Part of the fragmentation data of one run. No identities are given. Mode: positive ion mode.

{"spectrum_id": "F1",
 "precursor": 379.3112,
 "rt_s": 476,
 "peak_list": [[95.086, 0.04], [98.988, 0.04], [128.062, 0.06], [145.049, 0.05], [150.081, 0.04], [181.104, 0.05], [182.058, 0.05], [182.084, 0.26], [183.095, 0.04], [189.011, 0.05], [195.093, 0.08], [265.170, 0.04], [322.080, 0.04], [361.364, 0.05], [362.340, 0.04], [365.301, 0.04], [377.340, 0.04], [379.312, 1.00]]}

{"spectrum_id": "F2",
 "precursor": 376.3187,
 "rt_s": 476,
 "peak_list": [[121.070, 0.46], [153.946, 0.45], [171.104, 0.40], [179.111, 0.47], [182.083, 0.74], [195.093, 1.00], [232.079, 0.57], [236.919, 0.34], [237.149, 0.36], [254.135, 0.40], [279.205, 0.38], [282.216, 0.55], [319.303, 0.34], [343.218, 0.39], [358.257, 0.51], [359.225, 0.46], [362.349, 0.62], [374.365, 0.42]]}

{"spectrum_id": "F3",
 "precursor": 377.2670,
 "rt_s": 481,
 "peak_list": [[99.127, 0.49], [106.064, 0.46], [109.104, 0.63], [154.064, 0.50], [169.082, 0.43], [182.084, 1.00], [194.990, 0.45], [195.092, 0.83], [196.099, 0.55], [197.110, 0.48], [228.180, 0.65], [237.145, 0.49], [274.133, 0.61], [293.197, 0.65], [308.334, 0.53], [309.284, 0.56], [318.270, 0.42], [333.840, 0.70]]}

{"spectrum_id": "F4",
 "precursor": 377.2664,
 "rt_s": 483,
 "peak_list": [[77.040, 0.65], [123.115, 0.43], [151.147, 0.62], [158.072, 0.44], [163.121, 0.45], [182.085, 1.00], [188.129, 0.58], [195.099, 0.50], [209.114, 0.50], [219.172, 0.63], [221.021, 0.44], [224.132, 0.50], [239.087, 0.50], [279.109, 0.81], [299.016, 0.44], [329.196, 0.49], [330.265, 0.41], [375.354, 0.57]]}

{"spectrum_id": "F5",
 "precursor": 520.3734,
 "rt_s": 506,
 "peak_list": [[82.026, 0.25], [125.003, 0.44], [147.013, 0.21], [147.052, 0.24], [155.007, 0.20], [264.270, 0.32], [270.318, 0.24], [292.295, 0.21], [307.120, 0.20], [309.112, 0.24], [348.358, 1.00], [349.361, 0.48], [355.174, 0.20], [383.344, 0.52], [425.722, 0.20], [433.315, 0.21], [435.328, 0.21], [474.328, 0.20]]}

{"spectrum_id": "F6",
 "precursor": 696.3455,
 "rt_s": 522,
 "peak_list": [[186.947, 0.03], [239.050, 0.03], [452.999, 0.02], [525.177, 0.05], [527.186, 0.02], [551.502, 0.03], [552.535, 0.04], [581.242, 0.26], [582.243, 0.10], [582.299, 0.03], [583.248, 0.03], [637.307, 0.22], [638.305, 0.06], [639.309, 0.03], [659.287, 1.00], [659.418, 0.06], [660.288, 0.09], [677.293, 0.03]]}

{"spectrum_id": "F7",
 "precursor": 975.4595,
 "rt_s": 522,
 "peak_list": [[327.107, 0.11], [334.170, 0.11], [335.257, 0.12], [336.252, 0.10], [337.185, 0.11], [337.274, 0.10], [342.301, 0.21], [570.459, 0.11], [581.235, 0.13], [630.622, 0.21], [637.305, 1.00], [638.304, 0.41], [654.334, 0.22], [659.290, 0.67], [660.289, 0.30], [817.516, 0.10], [962.592, 0.12], [973.471, 0.11]]}

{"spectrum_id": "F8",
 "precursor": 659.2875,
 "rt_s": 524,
 "peak_list": [[125.003, 0.09], [155.013, 0.08], [181.053, 0.10], [191.022, 0.09], [257.247, 0.10], [261.113, 0.09], [298.140, 0.09], [339.032, 0.10], [352.225, 0.09], [370.169, 0.10], [391.172, 0.09], [397.017, 0.09], [526.172, 0.09], [563.449, 0.10], [563.511, 0.11], [581.238, 0.12], [639.423, 0.10], [659.287, 1.00]]}

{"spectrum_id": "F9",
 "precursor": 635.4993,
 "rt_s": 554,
 "peak_list": [[101.062, 0.11], [106.048, 0.24], [111.079, 0.10], [142.046, 0.11], [250.179, 1.00], [250.251, 0.13], [251.181, 0.19], [252.181, 0.11], [253.170, 0.11], [255.243, 0.11], [265.191, 0.11], [277.163, 0.13], [324.267, 0.12], [336.147, 0.11], [397.267, 0.13], [407.319, 0.12], [536.461, 0.11], [577.318, 0.13]]}

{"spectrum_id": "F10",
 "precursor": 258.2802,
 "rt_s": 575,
 "peak_list": [[62.005, 0.15], [95.084, 0.13], [104.049, 0.12], [107.874, 0.14], [130.068, 0.18], [133.052, 0.21], [146.062, 0.29], [147.068, 0.40], [148.086, 0.12], [148.890, 0.13], [160.076, 0.13], [175.064, 1.00], [176.079, 0.14], [176.104, 0.12], [188.068, 0.32], [189.079, 0.28], [207.038, 0.14], [218.144, 0.14]]}

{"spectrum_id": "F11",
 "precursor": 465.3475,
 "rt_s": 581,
 "peak_list": [[88.043, 0.22], [109.106, 0.20], [115.074, 0.19], [151.982, 0.19], [235.181, 0.23], [237.142, 0.19], [242.282, 0.19], [250.153, 0.21], [320.330, 0.21], [326.302, 0.27], [336.281, 0.22], [354.339, 0.29], [360.303, 0.21], [377.295, 1.00], [378.304, 0.26], [405.290, 0.57], [423.304, 0.30], [424.304, 0.26]]}

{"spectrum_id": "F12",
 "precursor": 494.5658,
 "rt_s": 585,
 "peak_list": [[85.099, 0.10], [162.897, 0.11], [167.039, 0.10], [180.174, 0.14], [184.069, 0.17], [212.227, 0.10], [222.964, 0.10], [242.288, 0.13], [265.140, 0.11], [272.792, 0.12], [296.313, 0.14], [306.139, 0.16], [362.196, 0.21], [363.203, 0.10], [412.195, 0.12], [432.309, 0.10], [491.532, 0.10], [494.566, 1.00]]}

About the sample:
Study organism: Homo sapiens
MS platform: maXis
Preparation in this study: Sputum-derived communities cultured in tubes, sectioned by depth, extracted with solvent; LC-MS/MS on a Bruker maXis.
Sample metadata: material: sputum culture section
Project: 3D WinCF Tubes
